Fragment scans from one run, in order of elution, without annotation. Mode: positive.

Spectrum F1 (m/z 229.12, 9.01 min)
100.112 (100), 227.175 (30), 209.164 (29), 101.116 (11), 210.168 (7), 211.107 (6), 141.102 (4), 86.097 (3)

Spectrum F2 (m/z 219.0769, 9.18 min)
201.065 (100), 173.071 (41), 202.068 (13), 219.077 (7), 155.070 (6), 105.070 (5), 202.049 (5), 174.074 (5), 162.054 (4), 217.104 (4)

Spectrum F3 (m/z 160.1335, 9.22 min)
97.101 (100), 125.096 (70), 83.086 (51), 107.086 (28), 55.055 (27), 112.076 (17), 79.055 (16), 142.123 (16), 128.951 (16), 55.935 (14), 137.987 (13), 146.961 (12), 81.070 (12), 69.034 (11)

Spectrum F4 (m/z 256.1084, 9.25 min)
238.097 (100), 256.107 (28), 210.102 (25), 239.100 (19), 211.106 (4), 86.097 (4), 86.060 (3)

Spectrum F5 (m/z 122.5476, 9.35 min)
79.018 (100), 88.024 (68), 56.966 (30), 70.013 (13), 104.071 (5), 93.070 (3), 97.029 (3)

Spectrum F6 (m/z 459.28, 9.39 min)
133.086 (100), 120.081 (14), 177.112 (11), 173.128 (7), 134.089 (6), 201.123 (5), 244.129 (4), 131.070 (4), 115.087 (4), 129.102 (3), 187.144 (3), 116.070 (3)

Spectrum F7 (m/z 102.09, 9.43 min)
100.076 (100), 102.092 (12), 56.965 (7), 59.061 (5), 58.029 (4), 60.045 (4), 79.018 (4), 88.023 (3), 74.061 (3)

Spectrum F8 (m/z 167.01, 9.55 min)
124.087 (100), 84.960 (33), 125.071 (8), 125.090 (7), 102.970 (5), 121.101 (4), 150.066 (4), 84.045 (3)

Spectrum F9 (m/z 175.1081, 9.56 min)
86.097 (100), 132.102 (16), 129.102 (15), 87.100 (6), 88.022 (5), 130.032 (4), 69.071 (3), 129.091 (3)

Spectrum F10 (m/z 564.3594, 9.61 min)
89.060 (100), 133.086 (33), 86.097 (13), 87.045 (10), 70.066 (9), 72.081 (7), 120.081 (6), 90.063 (5)

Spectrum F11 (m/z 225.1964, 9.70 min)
207.185 (100), 185.078 (33), 225.195 (32), 208.188 (16), 164.070 (9), 101.950 (5), 208.060 (5), 137.971 (5), 180.101 (5), 149.023 (4), 69.045 (4), 160.987 (3), 95.060 (3)

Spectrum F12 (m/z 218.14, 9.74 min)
201.065 (100), 120.081 (29), 158.117 (28), 140.107 (23), 173.070 (10), 202.069 (6), 200.128 (5), 191.118 (5), 176.128 (3)

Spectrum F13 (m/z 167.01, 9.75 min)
124.087 (100), 84.960 (29), 125.071 (8), 125.090 (8), 102.970 (4), 84.045 (4), 148.086 (3), 121.101 (3)

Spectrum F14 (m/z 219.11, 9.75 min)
201.065 (100), 120.081 (35), 158.117 (27), 140.107 (23), 202.069 (13), 173.071 (11), 219.109 (6), 191.117 (5), 200.128 (5), 121.084 (3)

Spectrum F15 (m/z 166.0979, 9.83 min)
124.087 (100), 166.097 (26), 84.960 (23), 125.071 (7), 164.045 (7), 125.090 (6), 84.045 (4), 148.086 (4), 102.970 (4)

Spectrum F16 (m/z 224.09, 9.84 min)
207.185 (100), 124.039 (27), 185.078 (21), 101.060 (11), 160.987 (9), 180.101 (7), 137.971 (6), 101.950 (5), 69.045 (4), 138.055 (4), 224.091 (4), 178.085 (4), 178.998 (4), 119.960 (4)

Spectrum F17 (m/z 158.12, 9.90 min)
141.091 (100), 113.096 (37), 142.094 (10), 158.117 (6), 59.050 (4), 128.951 (4), 114.100 (4), 95.086 (3), 139.075 (3)

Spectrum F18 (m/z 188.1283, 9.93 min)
170.117 (100), 125.096 (60), 107.086 (42), 97.102 (41), 135.080 (34), 142.122 (33), 153.091 (27), 124.112 (21), 83.086 (20), 152.107 (15), 171.121 (12), 67.055 (8), 93.070 (7), 79.055 (7)

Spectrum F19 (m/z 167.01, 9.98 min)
124.087 (100), 149.023 (26), 84.960 (23), 125.071 (8), 125.090 (6), 84.045 (3), 150.066 (3)

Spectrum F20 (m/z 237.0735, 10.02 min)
237.072 (100), 193.083 (54), 120.081 (52), 123.080 (33), 127.039 (30), 95.086 (29), 95.049 (27), 179.106 (25), 151.075 (23), 105.070 (23), 192.064 (23), 196.060 (22), 141.091 (22), 235.168 (22)

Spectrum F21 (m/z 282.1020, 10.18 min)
264.091 (100), 282.101 (71), 182.049 (18), 265.093 (15), 194.049 (9), 94.065 (5), 150.026 (5), 70.066 (5), 149.023 (4), 101.060 (4), 140.070 (4), 105.070 (4), 86.097 (4), 201.102 (4)

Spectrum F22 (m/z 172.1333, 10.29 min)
109.101 (100), 67.055 (49), 89.071 (19), 170.096 (16), 72.045 (15), 83.086 (15), 109.065 (11), 155.106 (10), 95.086 (10), 111.080 (10), 81.070 (10), 110.105 (9), 148.977 (9), 111.044 (8)

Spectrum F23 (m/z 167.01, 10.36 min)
124.087 (100), 84.960 (18), 125.071 (8), 125.090 (7), 148.087 (3), 84.045 (3)

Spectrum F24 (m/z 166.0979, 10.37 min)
124.087 (100), 166.097 (26), 84.960 (15), 125.071 (7), 125.090 (7), 148.086 (4), 84.045 (3)

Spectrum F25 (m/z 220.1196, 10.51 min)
152.056 (100), 164.056 (36), 69.070 (23), 220.119 (9), 153.061 (6)

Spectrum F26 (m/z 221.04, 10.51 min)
152.056 (100), 164.056 (44), 221.044 (39), 69.071 (17), 153.061 (6), 165.060 (3), 203.033 (3)

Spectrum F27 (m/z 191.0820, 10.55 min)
120.081 (100), 163.086 (23), 191.081 (14), 167.977 (9), 121.084 (9), 139.982 (8), 146.060 (5), 116.966 (4), 163.050 (3)

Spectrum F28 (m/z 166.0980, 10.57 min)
124.087 (100), 166.097 (26), 84.960 (14), 125.071 (6), 125.090 (6), 84.045 (4), 148.086 (4)

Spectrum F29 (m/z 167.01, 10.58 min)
124.087 (100), 84.960 (18), 125.071 (9), 125.090 (6), 148.086 (3)

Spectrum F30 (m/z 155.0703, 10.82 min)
81.070 (100), 109.065 (79), 85.065 (36), 155.070 (21), 127.075 (18), 79.055 (12), 111.081 (12), 82.074 (7), 57.071 (7), 110.068 (7), 71.050 (6), 83.086 (6), 95.086 (5), 93.070 (5)

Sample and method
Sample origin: Nostoc punctiforme
Instrument: Q Exactive
Preparation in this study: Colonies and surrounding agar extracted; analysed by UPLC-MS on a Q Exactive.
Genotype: wild type
Extract: colony and surrounding agar
Medium: BG110 agar (no nitrogen)
Strain: ATCC 29133 (PCC 73102)
Data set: Nostoc punctiforme ATCC 29133
